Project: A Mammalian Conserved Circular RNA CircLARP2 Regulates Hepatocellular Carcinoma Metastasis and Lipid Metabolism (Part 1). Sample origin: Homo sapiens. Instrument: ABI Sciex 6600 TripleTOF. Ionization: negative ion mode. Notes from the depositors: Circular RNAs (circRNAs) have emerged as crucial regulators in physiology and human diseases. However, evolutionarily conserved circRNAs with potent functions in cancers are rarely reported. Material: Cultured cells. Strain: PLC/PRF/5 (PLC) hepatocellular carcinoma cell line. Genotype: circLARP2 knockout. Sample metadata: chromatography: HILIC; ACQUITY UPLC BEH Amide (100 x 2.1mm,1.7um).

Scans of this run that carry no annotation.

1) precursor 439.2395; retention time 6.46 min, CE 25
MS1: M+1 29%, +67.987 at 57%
above 20% of base peak | 439.239
5-20% | 174.956; 166.924
below 5% | 409.227; 313.677; 99.871; 78.044

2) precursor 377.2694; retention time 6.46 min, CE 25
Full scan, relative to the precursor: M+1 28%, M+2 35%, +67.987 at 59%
above 20% of base peak | 377.269; 309.281
5-20% | 334.064; 257.985; 227.744; 174.955; 112.985; 104.953

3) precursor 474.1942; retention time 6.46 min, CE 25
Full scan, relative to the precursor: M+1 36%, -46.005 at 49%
above 20% of base peak | 424.498; 388.317; 297.271; 174.954; 102.102

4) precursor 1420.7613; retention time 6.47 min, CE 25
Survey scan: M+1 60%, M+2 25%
above 20% of base peak | 642.207; 259.657; 128.658; 114.381; 81.353; 79.096

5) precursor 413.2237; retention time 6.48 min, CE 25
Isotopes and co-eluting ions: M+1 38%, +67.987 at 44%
above 20% of base peak | 413.225
5-20% | 276.919; 174.957; 108.558; 85.209; 84.703

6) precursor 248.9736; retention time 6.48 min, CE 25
above 20% of base peak | 248.974; 112.985
5-20% | 180.924; 180.912
below 5% | 214.172; 180.973

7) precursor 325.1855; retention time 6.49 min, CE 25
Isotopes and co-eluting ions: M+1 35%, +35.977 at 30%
above 20% of base peak | 325.185; 189.008
5-20% | 174.956; 146.961; 104.953
below 5% | 292.323; 279.858; 210.951; 144.943; 126.904

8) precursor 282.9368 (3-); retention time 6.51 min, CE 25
above 20% of base peak | 214.949; 152.979; 146.961
5-20% | 632.517; 520.700; 217.921; 174.957; 150.917; 146.983

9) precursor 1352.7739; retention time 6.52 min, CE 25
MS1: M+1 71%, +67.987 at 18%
above 20% of base peak | 1352.769; 290.090; 87.008
5-20% | 232.774; 195.202

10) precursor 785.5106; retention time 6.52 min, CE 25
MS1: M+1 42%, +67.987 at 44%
above 20% of base peak | 213.830; 112.985
5-20% | 720.706; 657.493; 213.806; 178.062

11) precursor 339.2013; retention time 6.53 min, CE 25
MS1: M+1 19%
above 20% of base peak | 339.201
5-20% | 214.993; 202.965; 134.976; 112.985
below 5% | 147.975

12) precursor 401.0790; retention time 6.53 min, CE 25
above 20% of base peak | 357.089; 331.110; 313.100; 112.985
5-20% | 333.003; 272.275; 264.938; 248.963; 248.907; 214.898; 180.974

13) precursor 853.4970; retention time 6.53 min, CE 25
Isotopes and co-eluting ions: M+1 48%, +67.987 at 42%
above 20% of base peak | 112.985
5-20% | 520.417; 293.193; 140.857

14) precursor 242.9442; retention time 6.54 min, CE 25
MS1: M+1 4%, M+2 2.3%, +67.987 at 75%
above 20% of base peak | 174.956; 146.961
below 5% | 148.957

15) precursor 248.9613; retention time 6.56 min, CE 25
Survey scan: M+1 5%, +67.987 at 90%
above 20% of base peak | 112.985
5-20% | 180.912
below 5% | 180.972; 180.924

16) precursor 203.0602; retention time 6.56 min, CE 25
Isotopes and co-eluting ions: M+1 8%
above 20% of base peak | 203.060; 161.013
5-20% | 158.997; 156.999; 118.966; 114.938
below 5% | 201.044; 189.011; 184.950; 175.066; 160.893; 156.956; 146.961; 104.977; 82.032

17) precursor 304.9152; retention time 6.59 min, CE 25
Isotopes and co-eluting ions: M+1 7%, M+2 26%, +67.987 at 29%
above 20% of base peak | 174.956
5-20% | 146.961
below 5% | 304.915; 276.920; 248.925

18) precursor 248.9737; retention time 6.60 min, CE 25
above 20% of base peak | 248.974; 112.985
5-20% | 180.912
below 5% | 180.973; 180.924

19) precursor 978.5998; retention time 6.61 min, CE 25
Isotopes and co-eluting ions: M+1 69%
above 20% of base peak | 765.732; 349.703; 301.904; 118.145; 116.895; 112.985

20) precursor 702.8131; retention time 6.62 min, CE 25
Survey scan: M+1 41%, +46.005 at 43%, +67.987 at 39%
above 20% of base peak | 304.915; 303.837; 294.889; 278.917; 244.722; 112.985

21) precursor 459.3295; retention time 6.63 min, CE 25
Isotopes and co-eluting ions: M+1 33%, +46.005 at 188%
above 20% of base peak | 459.329
5-20% | 254.924
below 5% | 409.345; 301.902; 227.962; 199.178; 186.928; 174.956; 149.172; 102.956

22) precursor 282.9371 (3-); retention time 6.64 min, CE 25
above 20% of base peak | 146.961
5-20% | 427.206; 214.950; 176.242; 176.225; 114.521; 98.775

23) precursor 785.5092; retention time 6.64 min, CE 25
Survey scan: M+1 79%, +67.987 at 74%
above 20% of base peak | 222.059; 112.985
5-20% | 183.106; 152.124

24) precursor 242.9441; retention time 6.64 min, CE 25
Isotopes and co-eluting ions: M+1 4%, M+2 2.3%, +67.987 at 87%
above 20% of base peak | 174.956; 146.961
below 5% | 148.956

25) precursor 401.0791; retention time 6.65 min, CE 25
above 20% of base peak | 357.091; 331.111; 264.940; 112.985
5-20% | 333.004; 313.099; 265.151; 264.875; 248.907; 220.218; 180.973

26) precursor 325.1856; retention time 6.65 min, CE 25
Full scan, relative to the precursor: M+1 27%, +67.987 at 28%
above 20% of base peak | 325.184; 189.009
5-20% | 174.956; 146.961; 126.905
below 5% | 321.119; 102.957

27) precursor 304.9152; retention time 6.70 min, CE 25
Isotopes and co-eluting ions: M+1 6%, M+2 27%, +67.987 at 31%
above 20% of base peak | 174.956
5-20% | 146.961
below 5% | 304.914; 276.920; 248.925

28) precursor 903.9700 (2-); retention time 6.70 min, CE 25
above 20% of base peak | 903.969; 290.089; 87.008
5-20% | 1628.914; 1080.557; 638.889; 588.232; 411.983; 291.092; 172.881; 154.050; 142.050; 126.056; 113.468; 112.985; 92.291; 83.013
below 5% | 198.373; 84.382

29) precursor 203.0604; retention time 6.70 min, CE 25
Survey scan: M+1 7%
above 20% of base peak | 203.060; 161.013
5-20% | 156.999; 118.966; 114.938
below 5% | 201.046; 184.950; 175.065; 160.892; 158.997; 146.961; 134.977; 127.053

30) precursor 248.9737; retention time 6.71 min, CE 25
above 20% of base peak | 248.974; 112.985
5-20% | 180.923; 180.912
below 5% | 180.973

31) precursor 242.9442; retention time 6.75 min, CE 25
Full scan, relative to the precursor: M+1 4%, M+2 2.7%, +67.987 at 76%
above 20% of base peak | 174.956; 146.961
below 5% | 148.957

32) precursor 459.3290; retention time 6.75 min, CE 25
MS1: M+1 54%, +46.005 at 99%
above 20% of base peak | 459.329
5-20% | 254.919; 217.234; 174.956
below 5% | 140.088; 112.985

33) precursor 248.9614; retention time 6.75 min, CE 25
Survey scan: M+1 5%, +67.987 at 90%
above 20% of base peak | 112.985
5-20% | 180.912
below 5% | 180.972; 180.924

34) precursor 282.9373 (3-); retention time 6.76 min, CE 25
above 20% of base peak | 214.949; 152.978; 146.961
5-20% | 745.125; 529.248; 527.402; 441.267; 215.338; 214.711; 214.692; 211.143; 207.411; 174.956; 146.982; 141.197; 105.250; 90.532; 85.598; 76.015

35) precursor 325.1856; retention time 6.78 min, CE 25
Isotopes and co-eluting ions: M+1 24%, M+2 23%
above 20% of base peak | 325.184; 189.008
5-20% | 279.860; 214.201; 146.960; 126.905; 104.953
below 5% | 210.951; 178.984; 174.956; 156.897; 142.103

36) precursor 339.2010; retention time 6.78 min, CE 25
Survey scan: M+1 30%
above 20% of base peak | 339.201
5-20% | 288.904; 270.893; 254.926; 217.919; 203.937
below 5% | 299.046; 227.884; 126.904; 102.957

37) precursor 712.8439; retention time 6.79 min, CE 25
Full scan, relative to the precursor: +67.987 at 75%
above 20% of base peak | 304.915
5-20% | 657.812; 372.903; 254.013; 182.101; 174.956; 153.812; 112.985

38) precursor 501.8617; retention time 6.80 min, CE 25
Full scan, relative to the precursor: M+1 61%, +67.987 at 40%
above 20% of base peak | 364.236; 334.881; 301.906; 284.348; 214.804; 214.785; 197.117; 180.067; 174.956; 153.967; 152.090; 146.960; 121.122

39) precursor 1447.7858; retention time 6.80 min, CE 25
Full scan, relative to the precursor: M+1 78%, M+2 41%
above 20% of base peak | 606.077; 240.780; 217.928; 99.031; 89.953

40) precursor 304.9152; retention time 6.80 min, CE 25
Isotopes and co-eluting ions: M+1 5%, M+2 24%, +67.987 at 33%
above 20% of base peak | 174.956
5-20% | 146.961
below 5% | 304.915; 276.920; 248.925
